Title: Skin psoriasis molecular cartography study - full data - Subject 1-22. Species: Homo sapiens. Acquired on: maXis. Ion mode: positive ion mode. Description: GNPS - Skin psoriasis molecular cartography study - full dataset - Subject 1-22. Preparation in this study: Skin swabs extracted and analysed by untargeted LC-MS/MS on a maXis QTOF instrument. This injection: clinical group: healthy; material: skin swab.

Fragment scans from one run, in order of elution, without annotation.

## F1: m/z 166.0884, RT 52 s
120.081,62
121.082,3
143.996,3
149.058,4
166.086,100

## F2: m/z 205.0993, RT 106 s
146.061,15
159.089,3
172.101,3
188.070,100
189.073,12
189.098,5

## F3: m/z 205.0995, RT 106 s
118.064,4
133.083,6
146.062,8
158.002,6
170.056,10
176.031,7
187.957,4
188.070,100
189.076,17
205.098,50

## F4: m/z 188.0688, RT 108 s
118.067,7
119.065,5
119.974,1
128.948,2
146.064,11
147.059,3
165.973,2
177.019,3
188.070,100

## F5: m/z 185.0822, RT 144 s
84.957,11
125.030,13
126.060,9
127.077,9
153.055,38
163.120,29
170.056,11
177.980,9
185.082,100

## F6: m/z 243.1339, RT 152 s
86.099,19
97.027,12
132.101,17
148.038,7
153.129,7
173.024,11
197.126,37
200.927,10
219.016,6
225.129,14
243.130,100

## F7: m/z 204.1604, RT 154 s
122.096,5
129.082,29
139.095,38
145.929,25
178.121,25
180.018,36
204.161,100

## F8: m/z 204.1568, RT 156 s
100.111,31
118.121,55
131.095,15
162.085,20
179.064,15
187.094,15
204.160,100

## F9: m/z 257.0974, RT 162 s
85.066,7
136.009,7
149.056,7
176.077,5
204.971,6
223.095,5
233.039,8
237.154,8
239.080,6
252.054,5
255.122,8
257.096,100

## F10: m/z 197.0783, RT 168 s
107.082,17
128.015,12
133.973,17
135.005,15
197.081,100

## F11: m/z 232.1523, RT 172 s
100.117,16
101.129,6
161.136,20
168.031,6
179.118,14
186.150,27
205.006,8
214.147,50
232.151,100

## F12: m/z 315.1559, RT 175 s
103.056,11
132.052,13
135.077,10
199.073,10
211.078,12
212.072,11
217.074,8
225.090,38
226.059,9
236.077,13
237.087,3
241.084,9
242.093,4
249.090,5
259.116,10
278.152,6
279.134,100
280.140,11
281.932,5
290.910,10
296.057,11
296.133,8
297.150,22
298.154,9
309.080,6
311.910,6
